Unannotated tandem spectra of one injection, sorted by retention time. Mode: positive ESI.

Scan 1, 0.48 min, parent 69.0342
69.0343/100%, 53.0031/12%

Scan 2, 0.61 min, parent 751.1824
585.1355/100%, 237.0285/33%, 279.0390/29%, 586.1380/25%, 219.0184/20%, 381.0706/15%, 261.0282/13%, 321.0500/10%, 465.0910/7%, 405.0693/5%, 705.1741/5%, 303.0387/5%, 363.0612/5%, 201.0075/4%, 84.9118/4%, 525.1122/4%, 273.0282/3%, 189.0071/2%, 423.0806/2%, 315.0391/2%

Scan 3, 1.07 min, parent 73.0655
55.0551/100%, 73.0656/71%, 56.0504/69%, 57.0344/21%, 56.0585/12%, 53.0030/6%, 53.0394/6%, 58.0421/4%, 55.0187/3%

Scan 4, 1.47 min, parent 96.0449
96.0450/100%, 69.0343/5%, 68.0503/3%, 71.0134/1%, 53.0031/1%

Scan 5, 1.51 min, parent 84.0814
84.0815/100%, 56.0503/3%, 82.0657/2%, 57.0342/2%, 67.0551/2%

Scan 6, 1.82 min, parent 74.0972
74.0972/100%, 56.0503/23%, 57.0343/7%, 58.0297/4%, 58.0660/2%, 57.0536/1%

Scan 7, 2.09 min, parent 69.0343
69.0343/100%, 53.0031/16%, 54.0067/1%

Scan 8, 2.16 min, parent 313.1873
194.1293/100%, 313.1848/83%, 295.1775/65%, 206.1293/56%, 277.1667/26%, 107.0498/19%, 224.1398/17%, 134.0970/17%, 265.1655/16%, 242.1499/14%, 296.1796/14%, 220.1453/13%, 126.0664/13%, 199.0861/12%, 207.0807/11%, 252.1350/11%, 137.0596/10%, 95.0610/10%, 207.1132/10%, 167.1181/9%, 179.1183/8%, 195.1323/8%, 151.0393/8%, 152.0707/8%, 70.0659/8%, 234.1242/8%, 104.0533/8%, 72.0451/7%, 207.1322/6%, 278.1699/6%, 296.1135/4%, 97.0293/3%, 83.0610/3%, 222.1249/3%, 127.0396/3%, 87.0448/3%

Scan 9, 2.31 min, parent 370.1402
246.0879/100%, 107.0497/98%, 174.1032/58%, 370.1442/51%, 264.0986/41%, 202.0978/21%, 200.0823/21%, 247.0941/17%, 191.1433/15%, 109.0653/15%, 122.0717/14%, 209.1541/13%, 70.0659/12%, 81.0706/12%, 259.0792/12%, 250.0902/11%, 95.0611/10%, 127.0398/10%, 167.1440/9%, 80.0503/9%, 149.1332/9%, 247.0719/9%, 108.0532/8%, 109.1018/8%, 147.0923/7%, 83.0863/7%, 81.0342/7%, 107.0860/7%, 175.1073/7%, 133.1019/6%, 85.0292/6%, 353.1144/4%, 69.0708/4%, 228.0777/4%, 135.1176/3%, 88.0764/3%

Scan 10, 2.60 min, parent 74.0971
74.0972/100%, 56.0504/18%, 57.0344/6%, 58.0296/5%, 57.0536/1%, 57.0707/1%, 58.0659/1%

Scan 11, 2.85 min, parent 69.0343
69.0343/100%, 53.0031/14%, 54.0067/1%

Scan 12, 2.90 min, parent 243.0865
155.0705/100%, 140.0471/90%, 243.0851/89%, 181.0498/74%, 165.1026/40%, 137.0460/29%, 193.0501/28%, 137.0598/27%, 207.0654/27%, 225.0762/24%, 165.0549/21%, 123.0444/19%, 207.1135/18%, 107.0498/16%, 133.0290/14%, 180.0420/14%, 109.0654/14%, 91.0549/13%, 195.0659/13%, 225.1235/12%, 179.0708/11%, 61.0292/11%, 197.0811/11%, 136.1000/11%, 153.1025/11%, 156.0745/11%, 182.0535/9%, 95.0496/9%, 141.0503/8%, 173.0813/7%, 149.1074/6%, 226.1071/6%, 147.0442/6%, 119.0494/6%, 135.0447/5%, 179.1181/5%

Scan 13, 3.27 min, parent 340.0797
340.0773/100%, 107.0495/26%, 70.0660/23%, 166.0502/13%, 159.0769/10%, 323.1663/8%, 160.0759/8%, 178.0868/7%, 127.0402/7%

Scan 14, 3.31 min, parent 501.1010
501.0992/100%, 203.0536/4%, 72.0815/4%, 321.3910/4%, 382.3861/4%, 421.0575/4%, 158.0452/4%, 132.1192/4%

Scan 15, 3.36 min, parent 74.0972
74.0972/100%, 56.0504/15%, 58.0296/5%, 57.0344/4%, 58.0659/1%, 57.0537/1%, 57.0455/1%

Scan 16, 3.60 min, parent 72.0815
72.0815/100%, 55.0551/52%, 57.0582/22%, 56.0585/4%, 56.0504/3%, 53.0395/2%, 53.0030/1%

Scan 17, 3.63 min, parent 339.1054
339.1076/100%, 321.1454/3%, 70.0658/2%, 127.0393/2%, 107.0502/2%, 63.9874/1%, 58.8912/1%

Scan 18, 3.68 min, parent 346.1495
107.0497/100%, 108.0531/11%, 166.0864/7%, 137.0597/6%

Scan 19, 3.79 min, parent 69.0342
69.0343/100%, 53.0031/18%, 54.0066/1%

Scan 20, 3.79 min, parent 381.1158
381.1188/100%, 70.0658/4%, 81.0342/4%, 137.0599/3%, 185.1177/3%, 214.8797/3%, 310.1734/3%, 61.0800/3%, 56.9657/2%

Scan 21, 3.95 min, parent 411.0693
411.0690/100%, 172.0756/3%, 107.0493/3%, 70.0658/3%, 266.1766/2%, 102.9075/2%, 185.9881/2%, 177.0736/2%, 58.0121/2%, 53.0735/2%

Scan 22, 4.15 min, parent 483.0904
483.0898/100%, 157.1762/3%, 83.9918/3%, 78.8854/3%

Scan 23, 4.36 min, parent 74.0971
74.0972/100%, 56.0504/14%, 58.0296/5%, 57.0344/4%, 57.0537/1%, 58.0660/1%

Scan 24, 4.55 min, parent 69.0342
69.0343/100%, 53.0031/18%

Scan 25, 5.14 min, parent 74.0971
74.0972/100%, 56.0504/15%, 58.0296/4%, 57.0344/4%, 57.0536/1%, 58.0660/1%, 57.0455/1%

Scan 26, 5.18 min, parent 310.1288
274.1078/100%, 184.0973/71%, 310.1279/52%, 292.1182/46%, 127.0395/42%, 215.0941/26%, 166.0867/22%, 214.0863/22%, 205.0712/19%, 138.0919/15%, 275.1116/15%, 107.0499/15%, 109.0290/15%, 187.0607/13%, 85.0292/12%, 81.0342/11%, 98.0605/11%, 293.1180/9%, 97.0288/9%, 110.0603/8%, 148.0473/8%, 187.0990/8%, 147.0442/8%, 87.0445/7%, 70.0658/7%, 151.0391/7%, 185.1005/6%, 186.0916/6%, 69.0342/6%, 95.0859/6%, 234.1124/6%, 137.0600/3%, 228.1017/3%, 256.0975/3%, 263.0914/3%, 84.0814/3%

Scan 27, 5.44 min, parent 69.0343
69.0343/100%, 53.0031/27%, 54.0064/1%

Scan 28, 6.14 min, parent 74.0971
74.0972/100%, 56.0504/18%, 57.0344/5%, 58.0297/4%, 57.0535/1%, 58.0660/1%

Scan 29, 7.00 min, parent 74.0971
74.0972/100%, 56.0504/12%, 57.0344/4%, 58.0296/3%

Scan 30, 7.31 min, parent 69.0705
53.0031/100%, 59.0324/5%

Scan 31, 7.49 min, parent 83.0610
83.0611/100%, 55.0551/30%, 56.0504/18%, 53.0031/4%, 56.0585/3%, 67.0550/2%, 53.0394/1%

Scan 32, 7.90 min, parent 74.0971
74.0972/100%, 56.0503/10%, 58.0296/4%, 57.0344/2%, 58.0659/1%, 57.0535/1%

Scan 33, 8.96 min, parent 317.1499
86.0971/100%, 188.0710/39%, 205.0978/30%, 146.0603/26%, 138.0551/15%, 299.1396/14%, 299.1027/11%, 137.0600/9%, 107.0497/8%, 69.0707/8%, 105.0703/6%, 87.1003/5%, 186.1318/4%, 150.0554/4%, 81.0706/4%, 211.1082/4%, 185.1296/2%, 151.0750/2%, 67.0548/2%, 164.0709/2%, 110.0604/2%

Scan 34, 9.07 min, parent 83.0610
83.0611/100%, 56.0504/19%, 55.0552/12%, 53.0030/2%, 67.0550/1%, 53.0394/1%

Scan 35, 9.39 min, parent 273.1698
95.0862/100%, 237.1487/100%, 133.0653/99%, 181.0651/83%, 81.0705/76%, 67.0550/71%, 219.1381/68%, 241.0866/61%, 255.1577/60%, 149.0598/59%, 93.0704/58%, 121.0653/53%, 91.0549/51%, 87.0448/51%, 213.0910/51%, 105.0703/46%, 131.0859/45%, 128.1071/45%, 86.0968/44%, 107.0496/43%, 79.0548/43%, 119.0858/41%, 195.1387/40%, 153.0697/38%, 137.0602/38%, 173.1326/37%, 133.1012/36%, 109.1014/36%, 111.0443/36%, 121.1016/35%, 117.0700/34%, 107.0861/34%, 111.0807/34%, 123.0445/33%, 151.0760/32%, 258.0522/32%

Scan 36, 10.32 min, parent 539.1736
137.0601/100%, 312.1317/52%, 138.0637/40%, 539.1730/32%, 252.1106/31%, 342.1425/25%, 311.1285/23%, 280.1058/20%, 175.0760/19%, 251.1073/17%, 176.0791/12%, 324.1305/11%, 187.0764/10%, 279.1017/10%, 161.0599/10%, 220.0845/10%, 188.0786/9%, 219.0802/8%, 341.1396/8%, 107.0496/7%, 162.0632/6%, 313.1368/5%, 133.0649/5%, 199.0760/5%, 248.0805/5%, 105.0704/5%, 200.0795/5%, 292.1054/4%, 121.0287/4%, 191.0855/4%, 323.1282/4%, 151.0758/4%, 331.1552/4%, 192.0890/4%, 257.1745/2%, 166.0504/2%

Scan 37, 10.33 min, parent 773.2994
773.2890/100%, 159.0416/13%, 137.0597/8%, 107.0494/8%, 86.0968/8%, 84.0813/8%, 421.9448/7%, 129.1026/7%, 548.5303/7%, 259.7815/6%, 104.0428/6%, 256.2722/6%, 63.0887/6%

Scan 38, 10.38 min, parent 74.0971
74.0972/100%, 56.0504/11%, 58.0297/2%, 57.0344/2%, 57.0455/1%

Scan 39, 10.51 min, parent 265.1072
173.0601/100%, 205.0864/80%, 145.0652/57%, 217.0863/48%, 190.0628/43%, 117.0704/31%, 206.0868/23%, 174.0637/16%, 203.0707/13%, 247.0862/10%, 146.0690/9%, 120.0811/9%, 218.0902/8%, 103.0548/8%, 191.0672/7%, 235.0979/7%, 206.1178/7%, 115.0548/7%, 72.0816/6%, 220.0977/6%, 81.0706/6%, 159.0806/6%, 91.0546/6%, 248.1288/6%, 156.0571/6%, 95.0857/5%, 157.0647/5%, 147.0806/4%, 93.0702/4%, 155.0604/4%, 207.0887/4%, 107.0856/4%, 119.0857/4%, 67.0548/4%, 247.1698/4%, 79.0547/4%

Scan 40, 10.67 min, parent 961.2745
961.2756/100%, 107.0498/15%, 425.0860/4%, 263.0320/3%, 693.1760/3%, 531.1290/2%, 485.1237/2%, 108.0533/1%

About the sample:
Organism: Cyrtopodium glutiniferum
MS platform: Q Exactive Plus
Preparation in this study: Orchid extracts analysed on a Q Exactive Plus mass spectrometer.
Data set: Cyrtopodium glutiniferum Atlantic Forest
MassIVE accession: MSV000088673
